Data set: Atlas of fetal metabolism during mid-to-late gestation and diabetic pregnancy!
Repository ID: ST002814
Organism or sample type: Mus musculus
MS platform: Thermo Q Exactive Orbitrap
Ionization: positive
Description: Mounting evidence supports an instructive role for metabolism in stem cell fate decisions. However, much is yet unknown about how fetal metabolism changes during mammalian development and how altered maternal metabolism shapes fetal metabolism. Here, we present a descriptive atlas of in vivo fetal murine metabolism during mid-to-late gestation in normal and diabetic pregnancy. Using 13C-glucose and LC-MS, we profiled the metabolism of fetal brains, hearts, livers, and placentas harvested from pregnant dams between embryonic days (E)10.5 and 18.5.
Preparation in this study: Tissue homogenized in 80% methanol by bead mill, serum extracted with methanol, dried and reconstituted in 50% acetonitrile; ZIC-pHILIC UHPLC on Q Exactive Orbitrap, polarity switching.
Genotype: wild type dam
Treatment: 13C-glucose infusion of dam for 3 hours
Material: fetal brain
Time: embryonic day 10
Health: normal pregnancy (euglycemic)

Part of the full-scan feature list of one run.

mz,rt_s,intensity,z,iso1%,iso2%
226.1220,1446,3.9e3,-,-,-
244.2628,1450,3.9e3,-,-,-
215.2111,1450,3.9e3,-,-,-
164.1069,1450,3.9e3,-,-,-
164.1361,1450,3.5e3,-,-,-
138.0548,1450,3.4e3,-,-,-
169.0017,1453,7.4e3,-,-,-
207.0173,1453,6.7e3,-,-,-
82.0531,1453,3.7e3,-,-,-
104.0991,1453,3.6e3,-,-,-
171.2081,1453,3.5e3,-,-,-
306.2993,1457,3.8e3,-,-,-
198.0079,1457,3.5e3,-,-,-
209.0601,1457,3.3e3,-,-,-
230.2107,1457,3.2e3,-,-,-
225.1841,1461,3.8e3,-,-,-
287.2211,1461,3.4e3,-,-,-
495.9333,1468,4.7e3,-,-,-
333.1885,1472,3.7e3,-,-,-
224.2005,1475,3.4e3,-,-,-
171.1200,1479,5.8e3,-,-,-
256.2265,1479,3.3e3,-,-,-
310.2001,1483,3.5e3,-,-,-
218.2113,1483,3.4e3,-,-,-
500.8886,1483,3.4e3,-,-,-
208.1272,1486,3.3e3,-,-,-
226.0976,1486,3.3e3,-,-,-
257.2214,1490,4.1e3,-,-,-
258.2786,1494,6.1e3,-,-,-
212.1051,1497,1.8e4,-,-,-
171.1732,1497,1.1e4,-,-,-
224.0911,1501,3.9e3,-,-,-
332.3303,1505,3.4e3,-,-,-
194.1537,1508,6.0e3,-,-,-
240.1227,1508,3.9e3,-,-,-
331.1853,1508,3.8e3,-,-,-
330.2164,1512,4.4e3,-,-,-
204.0862,1512,4.0e3,-,-,-
138.0912,1512,3.8e3,-,-,-
309.1801,1512,3.8e3,-,-,-
143.0701,1512,3.3e3,-,-,-
230.2474,1516,6.4e4,1,15,-
304.2991,1516,1.4e4,-,-,-
243.1948,1516,5.2e3,-,-,-
179.1064,1516,4.2e3,-,-,-
468.3881,1516,4.1e3,-,-,-
242.1746,1516,4.0e3,-,-,-
242.1386,1516,4.0e3,-,-,-
222.1485,1516,4.0e3,-,-,-
241.2158,1516,4.0e3,-,-,-
268.1032,1516,3.4e3,-,-,-
171.1047,1519,6.6e3,-,-,-
452.3934,1519,4.6e3,-,-,-
319.1656,1519,4.3e3,-,-,-
123.1169,1519,3.8e3,-,-,-
149.0596,1519,3.6e3,-,-,-
212.1045,1523,2.3e4,-,-,-
380.3357,1523,4.4e3,-,-,-
206.0887,1523,4.0e3,-,-,-
180.1129,1523,3.9e3,-,-,-
212.0625,1526,2.4e4,-,-,-
327.0769,1526,7.2e3,-,-,-
209.1532,1530,4.4e3,-,-,-
212.1269,1533,3.5e4,-,-,-
171.1201,1533,7.5e3,-,-,-
226.1221,1533,5.7e3,-,-,-
223.1686,1533,4.0e3,-,-,-
171.1714,1537,1.6e4,-,-,-
196.1177,1537,3.9e3,-,-,-
178.1153,1537,3.7e3,-,-,-
237.1850,1537,3.3e3,-,-,-
409.2435,1541,9.0e3,-,-,-
104.0592,1541,4.4e3,-,-,-
225.1842,1541,4.1e3,-,-,-
141.0656,1541,4.0e3,-,-,-
164.1362,1541,4.0e3,-,-,-
230.2107,1541,3.7e3,-,-,-
306.2992,1541,3.7e3,-,-,-
195.1131,1541,3.5e3,-,-,-
202.2162,1544,2.6e4,-,-,-
171.0878,1544,1.2e4,-,-,-
209.0600,1544,4.1e3,-,-,-
215.1019,1544,3.3e3,-,-,-
228.2681,1548,7.3e3,-,-,-
212.0766,1548,5.9e3,-,-,-
170.0810,1548,4.0e3,-,-,-
241.1791,1548,3.9e3,-,-,-
212.1356,1551,9.8e3,-,-,-
257.2214,1551,4.0e3,-,-,-
212.1748,1555,3.5e4,-,-,-
171.1200,1555,8.2e3,-,-,-
194.1289,1555,4.2e3,-,-,-
198.0548,1555,4.2e3,-,-,-
113.0599,1555,4.2e3,-,-,-
199.0965,1555,3.5e3,-,-,-
215.1385,1558,4.1e3,-,-,-
538.0114,1558,4.0e3,-,-,-
309.1801,1558,3.7e3,-,-,-
212.1047,1562,2.6e4,-,-,-
218.2113,1562,3.8e3,-,-,-
200.2369,1569,7.6e3,-,-,-
171.1055,1569,6.7e3,-,-,-
104.0429,1573,5.4e3,-,-,-
239.0410,1573,4.9e3,-,-,-
285.1798,1573,4.1e3,-,-,-
331.1852,1573,4.0e3,-,-,-
213.1954,1576,6.8e3,-,-,-
198.1488,1576,3.8e3,-,-,-
212.0126,1580,4.1e4,-,-,-
194.1538,1580,5.6e3,-,-,-
134.0808,1580,4.9e3,-,-,-
158.1902,1583,3.7e4,-,-,-
214.2163,1583,7.2e3,-,-,-
174.1850,1583,6.0e3,-,-,-
324.1434,1583,4.6e3,-,-,-
153.0504,1583,3.8e3,-,-,-
204.0861,1587,3.8e3,-,-,-
240.1224,1591,3.7e3,-,-,-
186.2214,1598,3.6e4,1,13,-
408.3673,1598,5.0e3,-,-,-
380.1904,1598,4.3e3,-,-,-
462.1454,1598,3.9e3,-,-,-
171.1723,1601,1.1e4,-,-,-
171.1201,1601,8.1e3,-,-,-
240.1353,1601,5.0e3,-,-,-
452.3934,1601,4.2e3,-,-,-
280.1536,1601,4.1e3,-,-,-
155.0812,1601,4.1e3,-,-,-
264.2525,1601,3.9e3,-,-,-
208.9344,1601,3.7e3,-,-,-
148.0965,1601,3.7e3,-,-,-
212.1775,1605,4.3e4,-,-,-
212.0498,1605,8.7e3,-,-,-
104.0990,1605,6.6e3,-,-,-
226.1591,1605,3.9e3,-,-,-
192.1381,1608,3.9e3,-,-,-
208.1623,1608,3.7e3,-,-,-
239.1285,1612,5.0e3,-,-,-
89.0714,1612,4.5e3,-,-,-
538.0112,1612,4.2e3,-,-,-
410.1832,1612,3.9e3,-,-,-
226.1220,1615,5.8e3,-,-,-
209.0597,1615,4.1e3,-,-,-
123.1169,1615,4.0e3,-,-,-
87.0446,1615,4.0e3,-,-,-
199.0964,1615,3.8e3,-,-,-
195.1128,1615,3.3e3,-,-,-
104.0825,1619,6.2e3,-,-,-
422.1836,1619,4.5e3,-,-,-
205.1181,1619,4.1e3,-,-,-
212.1745,1622,4.4e4,-,-,-
212.0115,1622,4.1e4,-,-,-
224.1279,1622,4.7e3,-,-,-
319.1657,1622,4.5e3,-,-,-
100.0396,1622,4.1e3,-,-,-
201.1482,1622,4.1e3,-,-,-
159.0650,1622,4.0e3,-,-,-
143.0701,1626,4.0e3,-,-,-
330.2166,1626,3.6e3,-,-,-
171.1201,1629,7.3e3,-,-,-
166.0497,1629,4.7e3,-,-,-
460.0335,1629,3.8e3,-,-,-
212.1261,1633,3.9e4,-,-,-
161.0959,1633,3.6e3,-,-,-
251.1270,1636,4.3e3,-,-,-
230.1172,1640,4.2e3,-,-,-
212.0653,1643,1.2e4,-,-,-
118.1004,1643,6.6e3,-,-,-
171.1237,1643,4.6e3,-,-,-
239.1793,1643,4.1e3,-,-,-
333.1883,1643,3.8e3,-,-,-
299.1595,1650,3.8e3,-,-,-
240.1354,1650,3.5e3,-,-,-
212.0584,1653,3.6e4,-,-,-
123.1169,1653,4.4e3,-,-,-
216.2319,1653,4.1e3,-,-,-
212.0109,1657,4.0e4,-,-,-
239.1485,1657,6.4e3,-,-,-
194.1289,1657,3.8e3,-,-,-
212.1287,1660,5.3e4,-,-,-
181.1220,1660,4.8e3,-,-,-
